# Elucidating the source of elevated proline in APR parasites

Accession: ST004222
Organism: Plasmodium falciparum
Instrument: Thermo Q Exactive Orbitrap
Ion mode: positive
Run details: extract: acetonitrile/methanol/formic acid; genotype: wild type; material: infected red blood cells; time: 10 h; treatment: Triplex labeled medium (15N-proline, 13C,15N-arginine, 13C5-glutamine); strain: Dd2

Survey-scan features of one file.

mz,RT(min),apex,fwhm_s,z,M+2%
589.520,4.92,1.2e5,3,-,-
157.977,4.92,1.1e5,6,-,-
575.504,4.92,6.5e5,5,1,-
449.149,4.94,2.7e5,4,1,-
466.176,4.94,1.3e5,4,-,-
158.021,4.95,1.2e5,11,-,-
216.096,4.96,2.6e5,23,-,-
119.069,4.96,4.2e5,54,-,-
268.104,4.96,4.0e5,6,-,-
214.054,4.96,2.9e5,3,-,-
239.149,4.97,7.1e5,38,-,-
214.079,4.98,3.4e5,46,-,-
647.196,4.98,2.6e5,23,-,-
198.177,4.99,1.1e5,21,-,-
214.126,4.99,2.2e5,2,-,-
89.507,5.02,1.4e5,1,-,-
214.119,5.03,1.2e5,1,-,-
203.931,5.03,1.3e5,2,-,-
140.996,5.03,1.1e5,3,-,-
223.989,5.04,4.1e5,38,-,-
89.507,5.04,4.0e5,1,-,-
214.173,5.04,3.8e5,6,-,-
111.020,5.04,3.4e5,2,-,-
110.522,5.04,1.8e5,1,-,-
122.097,5.04,1.7e5,28,-,-
186.981,5.04,1.7e5,2,-,-
112.018,5.04,1.6e5,1,-,-
100.102,5.04,1.6e5,5,-,-
131.974,5.04,1.1e5,3,-,-
200.973,5.04,1.7e5,36,-,-
214.101,5.05,3.4e5,14,-,-
283.175,5.05,5.4e5,37,-,-
214.008,5.05,4.0e5,6,-,-
88.076,5.05,3.1e5,3,-,-
198.113,5.05,1.2e5,5,-,-
121.966,5.05,1.4e5,6,-,-
103.956,5.05,1.3e5,4,-,-
159.027,5.05,1.1e5,4,-,-
142.004,5.06,3.6e5,26,-,-
114.092,5.06,1.8e5,96,-,-
139.988,5.07,4.1e5,4,-,-
131.930,5.07,3.4e5,2,-,-
174.954,5.07,3.2e5,2,-,-
97.969,5.07,2.3e5,2,-,-
180.990,5.07,2.0e5,2,-,-
287.889,5.07,1.7e5,2,-,-
305.900,5.07,1.7e5,1,-,-
318.887,5.07,1.6e5,1,-,-
328.916,5.07,1.6e5,4,-,-
213.983,5.07,1.6e5,2,-,-
205.017,5.07,1.5e5,1,-,-
109.023,5.07,1.4e5,1,-,-
149.941,5.07,1.2e5,1,-,-
181.988,5.07,1.2e5,5,-,-
203.931,5.07,1.1e5,2,-,-
97.514,5.07,1.1e5,3,-,-
174.957,5.07,1.1e5,4,-,-
139.050,5.07,1.6e5,6,-,-
198.178,5.08,1.1e5,10,-,-
214.007,5.09,3.5e5,2,-,-
640.188,5.09,1.8e5,20,2,-
171.149,5.09,6.0e5,17,-,-
215.620,5.09,1.2e5,8,-,-
100.086,5.09,1.2e5,7,-,-
505.390,5.10,1.1e5,4,2,-
214.169,5.10,3.0e5,6,-,-
233.063,5.11,1.2e5,7,-,-
157.977,5.11,1.1e5,8,-,-
158.154,5.12,1.4e5,36,-,-
200.192,5.12,1.2e5,19,-,-
214.104,5.13,1.4e5,5,-,-
648.199,5.13,1.1e5,13,-,-
214.101,5.14,3.1e5,3,-,-
214.121,5.15,2.2e5,1,-,-
187.069,5.16,4.9e5,7,-,-
216.096,5.17,2.0e5,26,1,-
214.099,5.17,3.2e5,10,-,-
198.113,5.18,1.1e5,6,-,-
214.081,5.21,2.7e5,9,-,-
139.050,5.21,1.7e5,4,-,-
300.202,5.22,2.6e5,39,-,-
653.143,5.22,5.8e5,7,-,-
214.007,5.22,3.4e5,11,-,-
266.173,5.22,1.7e5,18,-,-
214.126,5.22,2.1e5,5,-,-
550.629,5.23,4.0e5,8,1,11
214.123,5.23,2.7e5,12,-,-
125.986,5.23,1.2e5,26,-,-
255.107,5.23,1.2e5,5,-,-
527.404,5.23,1.1e5,4,2,-
522.598,5.23,1.1e5,6,1,-
198.258,5.23,1.1e5,22,-,-
139.050,5.24,1.6e5,2,-,-
304.155,5.24,1.2e5,32,-,-
214.101,5.25,3.2e5,9,-,-
214.104,5.26,1.3e5,14,-,-
80.948,5.26,2.1e5,21,-,-
247.079,5.26,1.2e5,6,-,-
138.996,5.27,6.2e5,1,-,-
113.964,5.27,4.6e5,1,-,-
98.512,5.27,4.3e5,1,-,-
172.957,5.27,4.3e5,1,-,-
154.990,5.27,3.6e5,1,-,-
159.969,5.27,3.6e5,1,-,-
214.172,5.27,3.3e5,9,1,-
139.988,5.27,2.9e5,1,-,-
131.930,5.27,1.6e5,1,-,-
174.954,5.27,1.4e5,1,-,-
141.984,5.27,1.4e5,1,-,-
180.990,5.27,1.2e5,1,-,-
97.969,5.27,1.1e5,1,-,-
215.089,5.29,2.2e5,11,-,-
214.081,5.30,2.4e5,6,-,-
413.267,5.30,1.2e5,20,-,-
250.178,5.31,2.9e5,20,-,-
139.050,5.31,1.9e5,10,-,-
638.609,5.31,1.6e5,5,1,-
668.619,5.31,1.2e5,7,-,-
198.177,5.31,1.2e5,10,-,-
225.096,5.32,6.4e5,3,1,-
610.577,5.32,1.5e5,4,1,-
214.056,5.32,2.7e5,17,-,-
325.088,5.32,1.6e5,2,-,-
663.243,5.32,1.4e5,2,1,-
190.013,5.32,1.3e5,3,-,-
641.261,5.33,1.4e5,7,1,-
611.251,5.34,1.1e5,4,-,-
98.512,5.34,4.8e5,1,-,-
159.969,5.34,4.6e5,1,-,-
776.559,5.34,4.6e5,4,1,-
138.996,5.34,4.5e5,1,-,-
113.964,5.34,3.1e5,1,-,-
139.988,5.34,2.7e5,1,-,-
154.990,5.34,2.4e5,1,-,-
172.957,5.34,2.0e5,1,-,-
180.990,5.34,1.2e5,1,-,-
111.020,5.35,1.2e5,1,-,-
780.590,5.35,6.8e5,4,1,13
774.542,5.35,4.1e5,4,1,-
772.526,5.35,1.2e5,4,1,-
198.114,5.35,1.1e5,4,-,-
484.283,5.36,1.6e5,4,1,-
138.055,5.36,1.6e5,7,-,-
100.050,5.36,1.3e5,16,-,-
153.054,5.36,1.3e5,5,-,-
100.086,5.36,1.2e5,5,-,-
778.575,5.36,6.3e5,4,1,-
214.101,5.36,2.6e5,2,-,-
748.528,5.37,6.3e5,3,1,-
83.616,5.37,1.9e5,5,-,-
327.202,5.37,1.9e5,10,1,-
204.087,5.38,1.6e5,7,-,-
738.544,5.38,1.8e5,3,1,-
549.417,5.38,1.2e5,4,-,-
746.510,5.39,1.3e5,3,1,-
80.502,5.39,1.1e5,3,-,-
344.228,5.39,3.6e5,12,1,-
722.512,5.39,1.6e5,4,1,-
792.554,5.39,2.1e5,3,-,-
216.097,5.39,1.9e5,14,-,-
627.535,5.40,1.9e5,5,-,-
794.570,5.40,2.4e5,4,1,-
85.393,5.41,1.4e5,4,-,-
137.046,5.41,2.0e5,1,-,-
755.575,5.41,1.7e5,7,1,-
214.076,5.42,1.4e5,4,-,-
730.575,5.42,5.5e5,4,1,-
728.559,5.42,4.2e5,4,1,-
214.054,5.42,1.5e5,2,-,-
726.540,5.43,4.3e5,6,1,-
136.062,5.43,3.8e5,5,-,-
754.538,5.43,2.2e5,4,1,-
625.520,5.43,1.5e5,5,1,-
85.169,5.43,1.4e5,4,-,-
752.523,5.43,1.3e5,3,1,-
140.107,5.43,6.4e5,11,1,-
762.506,5.43,2.1e5,4,1,-
82.279,5.43,1.9e5,5,-,-
599.505,5.43,1.5e5,5,-,-
702.544,5.45,6.5e5,4,1,-
700.528,5.45,2.1e5,4,1,-
99.080,5.46,1.3e5,10,-,-
606.554,5.46,2.1e5,4,-,-
214.101,5.47,2.5e5,3,-,-
82.951,5.47,2.2e5,2,-,-
603.535,5.47,3.6e5,5,1,-
605.551,5.47,4.8e5,4,-,-
82.727,5.47,3.0e5,4,-,-
384.115,5.47,2.2e5,11,-,-
601.519,5.47,2.1e5,4,1,-
82.503,5.47,1.6e5,4,-,-
82.838,5.47,1.2e5,3,-,-
734.562,5.48,1.3e5,2,-,-
214.173,5.49,2.8e5,4,-,-
215.089,5.49,2.0e5,12,-,-
731.542,5.49,1.8e5,4,-,-
100.102,5.49,1.5e5,9,-,-
335.095,5.49,1.4e5,7,-,-
79.836,5.49,6.3e5,2,-,-
91.054,5.49,5.5e5,2,-,-
